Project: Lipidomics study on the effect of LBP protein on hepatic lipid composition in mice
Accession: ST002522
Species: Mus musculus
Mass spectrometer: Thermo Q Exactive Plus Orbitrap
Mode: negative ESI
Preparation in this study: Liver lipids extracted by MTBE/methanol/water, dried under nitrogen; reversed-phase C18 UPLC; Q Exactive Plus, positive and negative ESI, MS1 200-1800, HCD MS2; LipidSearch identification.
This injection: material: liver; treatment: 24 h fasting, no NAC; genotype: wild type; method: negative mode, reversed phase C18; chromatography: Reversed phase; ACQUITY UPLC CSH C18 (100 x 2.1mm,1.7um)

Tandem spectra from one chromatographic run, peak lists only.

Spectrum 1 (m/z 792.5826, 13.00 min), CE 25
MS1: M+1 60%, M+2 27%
strong (>30%): 115.9197 158.9746
medium (5-30%): 100.9324 275.0587 283.2652 301.2182 303.2338 319.1290 328.2360 329.2473 359.9380 390.1126

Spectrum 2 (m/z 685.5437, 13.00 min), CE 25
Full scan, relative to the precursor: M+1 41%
strong (>30%): 255.2326 283.2635 639.6135
medium (5-30%): 301.2363 339.3264 383.3726
weak (<5%): 85.1194 268.8429 458.4168 621.6042

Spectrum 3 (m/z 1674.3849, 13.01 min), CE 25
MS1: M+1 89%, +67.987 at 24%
strong (>30%): 799.6692
weak (<5%): 168.0421

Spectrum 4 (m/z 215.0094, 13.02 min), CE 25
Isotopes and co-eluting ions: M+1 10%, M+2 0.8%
strong (>30%): 215.0094
weak (<5%): 214.9606 215.0578 215.1281

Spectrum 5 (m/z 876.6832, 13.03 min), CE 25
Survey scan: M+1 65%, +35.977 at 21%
strong (>30%): 799.6698 876.6793
medium (5-30%): 146.9732 168.0423 275.0880 281.2449 301.2018 301.2430 394.8563 473.8506 703.5628 728.5978 830.6885

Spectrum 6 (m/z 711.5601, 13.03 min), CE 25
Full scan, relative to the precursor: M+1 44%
strong (>30%): 665.6283
medium (5-30%): 115.0201 281.2479 301.2202 326.9802 358.9341 636.5304

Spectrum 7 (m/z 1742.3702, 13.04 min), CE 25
strong (>30%): 112.9847 799.6696

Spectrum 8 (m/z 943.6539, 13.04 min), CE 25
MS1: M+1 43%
strong (>30%): 799.6709
medium (5-30%): 128.9583 129.0182

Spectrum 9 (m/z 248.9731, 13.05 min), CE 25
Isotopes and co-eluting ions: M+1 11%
strong (>30%): 248.9729
weak (<5%): 249.0358 249.1486

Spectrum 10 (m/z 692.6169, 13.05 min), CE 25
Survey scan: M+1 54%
strong (>30%): 646.6155
medium (5-30%): 301.2026 301.2424 390.3777 646.5039

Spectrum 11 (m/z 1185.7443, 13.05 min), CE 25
strong (>30%): 152.9950 279.2325 433.2362 1185.7365
medium (5-30%): 78.9578 110.9396 301.2058 415.2249 489.2627 695.4628
weak (<5%): 171.0054 276.7496 675.7886 713.0761

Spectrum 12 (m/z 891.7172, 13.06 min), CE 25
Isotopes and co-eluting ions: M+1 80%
strong (>30%): 831.6956
medium (5-30%): 168.0420 301.2075
weak (<5%): 801.6771

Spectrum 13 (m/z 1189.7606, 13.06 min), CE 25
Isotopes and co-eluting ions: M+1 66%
strong (>30%): 152.9951 279.2318 1189.7606
medium (5-30%): 78.9579 206.1450 281.2480 283.2643 301.2076 415.2259 433.2360 435.2500 625.6008 697.4805 699.4955 719.9106 733.2747 763.7602 877.4849

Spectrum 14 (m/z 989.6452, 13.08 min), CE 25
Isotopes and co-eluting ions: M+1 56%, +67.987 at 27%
strong (>30%): 174.9554
medium (5-30%): 146.9604

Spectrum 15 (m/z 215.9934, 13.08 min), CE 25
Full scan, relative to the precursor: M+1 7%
strong (>30%): 215.9933
weak (<5%): 144.0081

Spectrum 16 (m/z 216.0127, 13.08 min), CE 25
strong (>30%): 216.0131
weak (<5%): 144.0078

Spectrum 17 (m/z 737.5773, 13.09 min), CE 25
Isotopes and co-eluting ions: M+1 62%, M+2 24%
strong (>30%): 115.0197 281.2487 309.2802
medium (5-30%): 87.0412 159.2029 183.1190 257.8667 303.2290 539.2678 599.3158

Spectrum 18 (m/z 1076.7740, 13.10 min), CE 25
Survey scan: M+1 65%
strong (>30%): 283.2648 303.2327 1076.7660
medium (5-30%): 259.2431 301.2293
weak (<5%): 524.1294 535.3431 599.4481

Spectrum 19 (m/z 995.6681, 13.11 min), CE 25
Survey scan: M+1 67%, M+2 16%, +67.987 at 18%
strong (>30%): 112.9846
medium (5-30%): 180.9724 799.6703

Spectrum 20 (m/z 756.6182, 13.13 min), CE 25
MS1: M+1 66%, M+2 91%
strong (>30%): 78.9847 301.2246
medium (5-30%): 168.0480 214.1031 229.8036 281.2483 309.2800 364.3587 365.7756 571.9911

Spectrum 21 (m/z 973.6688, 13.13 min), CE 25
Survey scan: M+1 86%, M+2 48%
strong (>30%): 115.9197 158.9761
medium (5-30%): 89.0235 130.9830 138.8988 323.0853 395.7127 671.2780 867.6439

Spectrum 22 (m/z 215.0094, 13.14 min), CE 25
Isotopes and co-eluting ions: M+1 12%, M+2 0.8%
strong (>30%): 215.0093
weak (<5%): 214.9598 215.1272

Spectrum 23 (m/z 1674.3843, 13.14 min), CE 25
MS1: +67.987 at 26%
strong (>30%): 799.6703
weak (<5%): 168.0422

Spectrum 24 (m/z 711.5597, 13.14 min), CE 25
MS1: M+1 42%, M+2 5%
strong (>30%): 665.6290
medium (5-30%): 89.0234 281.2482 301.2331 366.3463 408.3824 409.3885
weak (<5%): 110.9440 365.3462

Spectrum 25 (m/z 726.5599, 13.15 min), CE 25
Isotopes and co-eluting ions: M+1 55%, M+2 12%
strong (>30%): 711.5363 726.5601
medium (5-30%): 680.6225 696.5167

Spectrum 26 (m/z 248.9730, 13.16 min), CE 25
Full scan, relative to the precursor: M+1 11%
strong (>30%): 248.9730
weak (<5%): 112.9847

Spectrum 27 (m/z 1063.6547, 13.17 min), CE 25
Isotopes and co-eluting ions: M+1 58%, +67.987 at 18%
strong (>30%): 112.9846
medium (5-30%): 180.9720 248.9602 301.2370
weak (<5%): 799.6672

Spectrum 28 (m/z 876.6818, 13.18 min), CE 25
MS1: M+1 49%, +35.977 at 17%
strong (>30%): 799.6713 876.6732
medium (5-30%): 157.9696 281.2478 327.2320 389.7321 407.7874 816.5460

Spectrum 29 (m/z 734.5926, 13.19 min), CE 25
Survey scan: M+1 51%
strong (>30%): 112.9846
medium (5-30%): 87.0078

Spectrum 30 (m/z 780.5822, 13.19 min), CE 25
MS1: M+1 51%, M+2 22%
strong (>30%): 115.9197 158.9746
medium (5-30%): 80.0141 100.9327 112.9846 228.9164 301.2248 303.2305 708.5669

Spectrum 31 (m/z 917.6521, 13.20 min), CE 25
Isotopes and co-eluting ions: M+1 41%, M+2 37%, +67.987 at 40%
strong (>30%): 102.9558 799.6688
medium (5-30%): 231.2896 630.0354
weak (<5%): 121.0785 215.0477 226.0438 258.9296 289.9958 337.9186

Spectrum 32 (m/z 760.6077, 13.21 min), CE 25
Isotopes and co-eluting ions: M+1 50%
strong (>30%): 112.9845

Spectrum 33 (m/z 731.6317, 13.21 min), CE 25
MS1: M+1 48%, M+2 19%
strong (>30%): 84.0079 646.6153
medium (5-30%): 78.9845 83.0238 390.3727
weak (<5%): 301.2318

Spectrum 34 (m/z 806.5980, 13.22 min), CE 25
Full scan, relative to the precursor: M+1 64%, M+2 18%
strong (>30%): 115.9197 158.9747
medium (5-30%): 100.9326

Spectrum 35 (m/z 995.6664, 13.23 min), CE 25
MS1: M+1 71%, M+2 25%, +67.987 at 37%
strong (>30%): 112.9846
medium (5-30%): 180.9722 799.6707

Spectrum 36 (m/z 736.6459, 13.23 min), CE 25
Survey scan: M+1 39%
strong (>30%): 89.0233
medium (5-30%): 87.0074 88.0029 301.2293

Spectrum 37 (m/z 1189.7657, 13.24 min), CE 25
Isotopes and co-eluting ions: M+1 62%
strong (>30%): 152.9951 279.2322 1189.7645
medium (5-30%): 78.9576 87.0466 251.7156 280.2363 281.2473 283.2651 301.2205 415.2255 433.2344 434.2417 435.2524 549.0797 677.5693 697.4818 699.4942

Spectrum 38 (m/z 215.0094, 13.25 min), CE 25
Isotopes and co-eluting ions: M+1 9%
strong (>30%): 215.0093
weak (<5%): 214.9608 214.9703 215.0483 215.0577 215.1283

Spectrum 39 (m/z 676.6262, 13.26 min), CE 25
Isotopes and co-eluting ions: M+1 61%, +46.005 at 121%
strong (>30%): 301.2368
medium (5-30%): 77.8826 139.9895 177.9662 246.9386 337.7882 460.1373 483.3783 654.4774

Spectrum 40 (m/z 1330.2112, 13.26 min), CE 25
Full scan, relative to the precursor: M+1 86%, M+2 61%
strong (>30%): 252.3173 261.9943 301.2112 301.2460 682.5884

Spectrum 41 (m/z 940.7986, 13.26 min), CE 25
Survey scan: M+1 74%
strong (>30%): 221.1543 236.1049 293.1761
medium (5-30%): 112.9848 220.1467 236.0771 301.2386
weak (<5%): 279.2342 301.2043

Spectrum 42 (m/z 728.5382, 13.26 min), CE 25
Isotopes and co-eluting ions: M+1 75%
strong (>30%): 80.9156
medium (5-30%): 78.9175 682.6389
weak (<5%): 367.3558

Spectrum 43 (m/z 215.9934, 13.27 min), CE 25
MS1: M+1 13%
strong (>30%): 215.9932
weak (<5%): 144.0081

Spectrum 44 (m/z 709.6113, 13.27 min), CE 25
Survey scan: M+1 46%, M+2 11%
strong (>30%): 144.9103 234.8784 269.1008 301.2027

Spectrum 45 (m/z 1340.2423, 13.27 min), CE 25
strong (>30%): 646.6151
medium (5-30%): 390.3749

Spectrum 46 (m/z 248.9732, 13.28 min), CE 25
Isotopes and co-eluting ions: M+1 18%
strong (>30%): 248.9729
medium (5-30%): 112.9846

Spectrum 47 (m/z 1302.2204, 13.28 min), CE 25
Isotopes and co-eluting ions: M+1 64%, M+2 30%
strong (>30%): 1302.2217
medium (5-30%): 672.6118
weak (<5%): 301.2302 365.3439 610.5934 654.6055 671.6116 1203.4529 1284.2048

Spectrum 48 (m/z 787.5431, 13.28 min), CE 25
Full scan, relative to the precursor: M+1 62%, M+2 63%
strong (>30%): 741.5368
medium (5-30%): 99.9249 115.9195 139.0062 301.2211 503.3044 521.3179
weak (<5%): 96.9587 741.3850

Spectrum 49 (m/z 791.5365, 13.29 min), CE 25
strong (>30%): 745.5289 791.5330
medium (5-30%): 99.0437 103.9189 143.0337 143.0703 185.9486 186.1832 283.2646 301.2382 327.2322 328.2355 493.2856 507.3004 671.5295 703.5272 746.5358 773.4927

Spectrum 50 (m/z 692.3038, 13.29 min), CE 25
strong (>30%): 646.6145
medium (5-30%): 263.2375 390.3734 616.6033
weak (<5%): 237.2222 364.3593

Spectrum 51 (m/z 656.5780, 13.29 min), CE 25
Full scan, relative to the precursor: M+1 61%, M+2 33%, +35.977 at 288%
strong (>30%): 110.9432 112.9855 301.2249 656.5771
medium (5-30%): 392.3707

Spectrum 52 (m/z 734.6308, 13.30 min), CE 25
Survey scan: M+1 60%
strong (>30%): 87.0076 112.9846

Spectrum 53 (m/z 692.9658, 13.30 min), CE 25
strong (>30%): 646.6150
medium (5-30%): 263.2376 390.3746 616.6055 647.6197
weak (<5%): 237.2219 347.3315 364.3577 406.3694

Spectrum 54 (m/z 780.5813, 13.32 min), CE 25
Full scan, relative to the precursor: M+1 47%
strong (>30%): 115.9197 158.9747
medium (5-30%): 100.9324

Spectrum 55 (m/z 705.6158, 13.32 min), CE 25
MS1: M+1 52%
strong (>30%): 84.0079 620.5982
medium (5-30%): 83.0240 301.2082 338.3392 364.3589
weak (<5%): 82.9530 138.8594 263.2419 397.3719

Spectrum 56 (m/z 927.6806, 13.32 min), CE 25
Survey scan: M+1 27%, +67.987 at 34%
strong (>30%): 112.9846
medium (5-30%): 799.6717

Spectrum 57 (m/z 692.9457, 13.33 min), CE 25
strong (>30%): 646.6151
medium (5-30%): 237.2227 263.2385 364.3584 390.3739 616.6058 647.6176
weak (<5%): 347.3322 614.5881

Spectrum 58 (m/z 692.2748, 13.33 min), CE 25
strong (>30%): 646.6151
medium (5-30%): 390.3745 616.6044
weak (<5%): 237.2218 263.2380

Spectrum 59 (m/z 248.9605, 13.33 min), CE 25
strong (>30%): 112.9847

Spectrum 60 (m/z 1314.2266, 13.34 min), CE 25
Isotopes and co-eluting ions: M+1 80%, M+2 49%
strong (>30%): 620.5992 646.6145
medium (5-30%): 301.2288 390.3763
weak (<5%): 237.2220 243.7284 356.3880 628.9651

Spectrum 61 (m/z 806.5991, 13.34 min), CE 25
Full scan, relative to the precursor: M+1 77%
strong (>30%): 115.9198 158.9748
medium (5-30%): 100.9327 255.2324
weak (<5%): 99.9252

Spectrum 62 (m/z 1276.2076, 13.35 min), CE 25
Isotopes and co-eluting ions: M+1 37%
strong (>30%): 1276.2079
medium (5-30%): 646.5990
weak (<5%): 110.9410 168.0508 229.1295 229.1507 297.7117 564.7257 616.5823 628.5725 672.6113 924.0634 942.2986

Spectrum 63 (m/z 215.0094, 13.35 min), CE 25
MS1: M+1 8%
strong (>30%): 215.0093
weak (<5%): 214.9600 215.0482 215.0573 215.1274

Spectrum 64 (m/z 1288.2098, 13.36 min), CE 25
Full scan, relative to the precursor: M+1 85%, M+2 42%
strong (>30%): 620.5992
medium (5-30%): 364.3582

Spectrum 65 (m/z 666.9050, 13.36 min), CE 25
strong (>30%): 620.5991
medium (5-30%): 364.3582 590.5875 621.6012
weak (<5%): 237.2226 338.3438

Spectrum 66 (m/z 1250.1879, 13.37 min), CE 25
strong (>30%): 139.0204 301.2390 646.5910 647.5983
medium (5-30%): 182.0249 228.1073 301.2070 312.7920 551.5446 1184.1803 1218.4408

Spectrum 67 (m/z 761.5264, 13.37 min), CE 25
strong (>30%): 112.9846 715.5221
medium (5-30%): 96.9587 139.0061 477.2885 495.3020
weak (<5%): 99.9249 115.9197 733.5283

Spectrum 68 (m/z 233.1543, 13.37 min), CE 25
strong (>30%): 233.1544
medium (5-30%): 159.0658 188.9423
weak (<5%): 97.0648 100.9247 116.9198 144.9508 145.9227 176.9418

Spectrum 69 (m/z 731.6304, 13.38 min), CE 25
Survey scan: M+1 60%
strong (>30%): 84.0080 646.6145
medium (5-30%): 83.0239 146.1463 149.1877 398.8840 608.9583

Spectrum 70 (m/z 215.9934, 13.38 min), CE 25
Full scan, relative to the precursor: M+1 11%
strong (>30%): 215.9933
weak (<5%): 144.0080

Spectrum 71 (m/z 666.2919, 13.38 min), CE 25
strong (>30%): 620.5994
medium (5-30%): 364.3582
weak (<5%): 237.2224 590.5854

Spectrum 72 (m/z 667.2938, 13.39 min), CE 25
strong (>30%): 621.6026
medium (5-30%): 364.3603 365.3619 591.5931
weak (<5%): 620.5973

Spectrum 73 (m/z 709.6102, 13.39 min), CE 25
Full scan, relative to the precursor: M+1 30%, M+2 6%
strong (>30%): 87.0076 88.0029
medium (5-30%): 301.2250 506.9673 582.0917

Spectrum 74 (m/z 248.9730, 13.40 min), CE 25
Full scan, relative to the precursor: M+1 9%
strong (>30%): 248.9729
medium (5-30%): 112.9846
